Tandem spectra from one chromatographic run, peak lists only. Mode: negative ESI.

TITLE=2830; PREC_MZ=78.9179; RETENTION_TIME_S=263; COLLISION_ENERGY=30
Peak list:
78.8725|16 / 78.9178|999 /
78.9579|6 / 78.9616|6 /
78.9647|8

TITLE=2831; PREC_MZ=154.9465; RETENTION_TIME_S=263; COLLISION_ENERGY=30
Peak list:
59.0128|999 / 154.9465|265

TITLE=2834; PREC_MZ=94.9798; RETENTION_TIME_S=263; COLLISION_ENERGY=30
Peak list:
76.9691|36 / 79.9564|271 /
94.9799|999

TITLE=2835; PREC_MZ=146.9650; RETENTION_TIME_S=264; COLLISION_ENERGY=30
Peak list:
57.9746|41 / 61.9873|999

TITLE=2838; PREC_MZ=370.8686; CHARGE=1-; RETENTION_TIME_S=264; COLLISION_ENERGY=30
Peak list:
274.8806|17 / 292.8913|16 /
352.8577|159 / 370.8684|999

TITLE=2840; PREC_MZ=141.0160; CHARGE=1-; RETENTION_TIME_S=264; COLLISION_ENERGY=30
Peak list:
59.0127|999 / 117.8943|44 /
126.9054|43 / 141.0197|490

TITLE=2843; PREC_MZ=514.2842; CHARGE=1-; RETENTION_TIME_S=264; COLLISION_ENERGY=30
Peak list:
513.5281|6 / 514.2842|999

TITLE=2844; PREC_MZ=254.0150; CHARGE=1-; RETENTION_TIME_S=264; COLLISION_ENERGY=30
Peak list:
61.9872|999

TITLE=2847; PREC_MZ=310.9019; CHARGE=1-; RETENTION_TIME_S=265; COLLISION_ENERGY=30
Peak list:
274.8808|999 / 292.8914|555

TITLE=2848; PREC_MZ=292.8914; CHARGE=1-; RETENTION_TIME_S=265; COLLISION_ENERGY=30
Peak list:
232.9244|191 / 274.8808|999 /
292.8913|225

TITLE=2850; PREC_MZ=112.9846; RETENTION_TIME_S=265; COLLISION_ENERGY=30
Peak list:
68.9946|999 / 112.9843|82

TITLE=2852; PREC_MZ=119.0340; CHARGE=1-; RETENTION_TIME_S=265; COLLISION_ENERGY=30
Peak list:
59.9915|112 / 61.9871|133 /
62.1865|123 / 64.5684|117 /
79.9564|999 / 96.6134|107 /
98.6225|104 / 104.3982|104

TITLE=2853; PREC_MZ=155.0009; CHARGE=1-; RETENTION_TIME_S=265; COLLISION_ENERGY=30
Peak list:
59.0127|999

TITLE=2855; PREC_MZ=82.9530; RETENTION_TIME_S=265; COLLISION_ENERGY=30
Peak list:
66.9582|35 / 82.9531|999

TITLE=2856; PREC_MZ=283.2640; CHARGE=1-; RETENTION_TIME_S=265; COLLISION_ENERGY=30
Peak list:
282.9559|8 / 283.1103|17 /
283.2642|999

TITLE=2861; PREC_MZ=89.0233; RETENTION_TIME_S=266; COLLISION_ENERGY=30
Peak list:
54.9448|6 / 62.0027|9 /
71.0128|24 / 87.0078|15 /
89.0234|999

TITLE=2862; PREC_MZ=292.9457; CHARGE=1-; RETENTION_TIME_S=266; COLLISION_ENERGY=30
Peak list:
232.9244|175 / 274.8808|999

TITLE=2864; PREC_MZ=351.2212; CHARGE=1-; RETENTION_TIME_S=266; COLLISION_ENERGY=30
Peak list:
94.9798|185 / 96.9591|36 /
176.9284|89 / 194.9391|84 /
232.9243|299 / 254.9061|32 /
255.2328|999 / 269.2120|83 /
269.2484|94 / 274.8806|61 /
292.8918|35 / 332.8445|94 /
351.2172|637

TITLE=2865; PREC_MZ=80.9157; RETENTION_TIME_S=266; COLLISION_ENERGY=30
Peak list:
80.8688|14 / 80.9158|999 /
80.9613|6 / 80.9643|13

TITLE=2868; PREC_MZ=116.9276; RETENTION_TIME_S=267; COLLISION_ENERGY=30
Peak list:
71.0491|7 / 87.0440|9 /
99.9248|103 / 116.9275|999

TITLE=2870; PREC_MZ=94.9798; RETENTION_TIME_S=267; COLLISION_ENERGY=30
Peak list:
76.9690|45 / 79.9563|292 /
94.9798|999

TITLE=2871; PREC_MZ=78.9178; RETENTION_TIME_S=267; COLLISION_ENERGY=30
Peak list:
78.8724|10 / 78.9178|999 /
78.9645|6

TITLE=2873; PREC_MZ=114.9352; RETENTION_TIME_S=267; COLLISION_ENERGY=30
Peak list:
71.0492|5 / 97.9303|9 /
114.9353|999

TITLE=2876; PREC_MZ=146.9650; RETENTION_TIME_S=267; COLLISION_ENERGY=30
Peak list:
57.9746|44 / 61.9872|999

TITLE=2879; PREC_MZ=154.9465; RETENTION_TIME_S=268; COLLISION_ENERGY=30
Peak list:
59.0127|999 / 154.9465|252

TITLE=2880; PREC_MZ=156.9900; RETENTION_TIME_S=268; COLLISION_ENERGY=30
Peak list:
59.0127|999 / 61.0170|35

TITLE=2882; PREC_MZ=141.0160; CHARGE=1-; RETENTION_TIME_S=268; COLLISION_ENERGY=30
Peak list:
58.2268|44 / 59.0127|999 /
61.1260|38 / 66.6824|42 /
78.7232|39 / 80.5585|38 /
91.5892|39 / 93.4458|45 /
141.0198|524

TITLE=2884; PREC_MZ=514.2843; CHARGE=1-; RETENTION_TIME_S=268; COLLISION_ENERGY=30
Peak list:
514.2842|999

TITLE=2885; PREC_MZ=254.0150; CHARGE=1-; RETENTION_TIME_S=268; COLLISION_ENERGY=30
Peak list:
61.9872|999

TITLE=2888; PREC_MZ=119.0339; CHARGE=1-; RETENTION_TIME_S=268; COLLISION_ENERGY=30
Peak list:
61.9872|130 / 63.6030|89 /
68.6229|110 / 69.5458|95 /
71.1186|93 / 77.5136|101 /
79.9563|999 / 93.0334|115 /
95.6963|115 / 109.5100|90

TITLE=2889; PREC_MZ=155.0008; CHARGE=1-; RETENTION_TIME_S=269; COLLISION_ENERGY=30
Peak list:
59.0127|999

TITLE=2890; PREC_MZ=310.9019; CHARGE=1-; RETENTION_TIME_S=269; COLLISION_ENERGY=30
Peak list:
274.8807|999 / 292.8913|571

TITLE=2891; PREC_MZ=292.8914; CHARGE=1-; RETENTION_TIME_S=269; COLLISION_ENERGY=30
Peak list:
232.9245|178 / 274.8809|999 /
292.8914|236

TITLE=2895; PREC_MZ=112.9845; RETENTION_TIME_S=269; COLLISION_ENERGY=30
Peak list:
68.9947|999 / 112.9844|61

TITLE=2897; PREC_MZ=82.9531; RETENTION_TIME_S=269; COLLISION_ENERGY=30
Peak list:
55.0178|6 / 66.9582|38 /
82.9532|999

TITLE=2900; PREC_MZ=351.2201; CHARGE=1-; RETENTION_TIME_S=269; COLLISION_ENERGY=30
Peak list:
94.9799|115 / 176.9284|100 /
187.0008|32 / 194.9391|56 /
232.9244|229 / 255.2328|999 /
269.2122|61 / 269.2483|80 /
274.8808|69 / 292.8909|52 /
332.8452|96 / 351.2174|602

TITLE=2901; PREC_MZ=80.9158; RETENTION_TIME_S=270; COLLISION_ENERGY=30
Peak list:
80.8687|14 / 80.9158|999 /
80.9642|12

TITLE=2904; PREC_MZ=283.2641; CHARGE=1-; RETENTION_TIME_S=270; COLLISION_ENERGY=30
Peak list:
282.9562|8 / 283.1104|18 /
283.2641|999

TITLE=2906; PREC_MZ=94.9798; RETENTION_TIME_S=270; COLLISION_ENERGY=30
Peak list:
76.9689|59 / 79.9563|287 /
94.9798|999

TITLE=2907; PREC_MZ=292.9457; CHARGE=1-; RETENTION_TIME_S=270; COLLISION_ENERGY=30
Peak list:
232.9243|182 / 274.8807|999

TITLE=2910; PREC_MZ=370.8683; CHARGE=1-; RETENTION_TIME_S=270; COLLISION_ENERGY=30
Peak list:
274.8804|14 / 292.8911|17 /
352.8577|140 / 370.8684|999

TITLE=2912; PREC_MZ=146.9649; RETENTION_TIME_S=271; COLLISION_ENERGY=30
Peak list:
57.9746|46 / 61.9872|999

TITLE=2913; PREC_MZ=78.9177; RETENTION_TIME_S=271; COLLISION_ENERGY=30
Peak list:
78.8725|20 / 78.9178|999 /
78.9615|7 / 78.9645|11

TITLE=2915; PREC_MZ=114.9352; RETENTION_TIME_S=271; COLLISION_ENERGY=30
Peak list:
71.0492|6 / 97.9304|8 /
114.9353|999

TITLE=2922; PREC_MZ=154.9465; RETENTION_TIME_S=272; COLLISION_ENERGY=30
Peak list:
59.0127|999 / 154.9466|251

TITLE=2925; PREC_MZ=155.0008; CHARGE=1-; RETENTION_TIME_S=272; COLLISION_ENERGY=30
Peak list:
59.0127|999

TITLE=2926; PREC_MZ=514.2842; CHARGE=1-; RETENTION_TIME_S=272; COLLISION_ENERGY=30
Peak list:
514.2843|999

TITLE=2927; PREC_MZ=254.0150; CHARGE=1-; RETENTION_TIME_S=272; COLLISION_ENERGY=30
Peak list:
61.9872|999

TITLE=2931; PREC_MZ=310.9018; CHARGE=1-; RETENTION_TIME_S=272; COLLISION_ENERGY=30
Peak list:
274.8808|999 / 292.8913|559

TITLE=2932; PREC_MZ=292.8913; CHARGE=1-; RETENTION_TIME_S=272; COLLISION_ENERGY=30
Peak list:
232.9243|176 / 274.8808|999 /
292.8914|236

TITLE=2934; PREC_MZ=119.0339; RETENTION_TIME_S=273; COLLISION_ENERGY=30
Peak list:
59.0127|289 / 61.9873|357 /
79.9562|999 / 83.9908|305 /
86.1123|257

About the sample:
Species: Mus musculus
MS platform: Thermo Q Exactive HF-X Orbitrap
This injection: extract: acetonitrile/methanol/water 4/4/2; genotype: wild type; method: HILIC negative mode; treatment: fed (control); material: Liver; chromatography: HILIC; Merck ZIC-HILIC (2.1x100 mm, 3.5 μm)
Data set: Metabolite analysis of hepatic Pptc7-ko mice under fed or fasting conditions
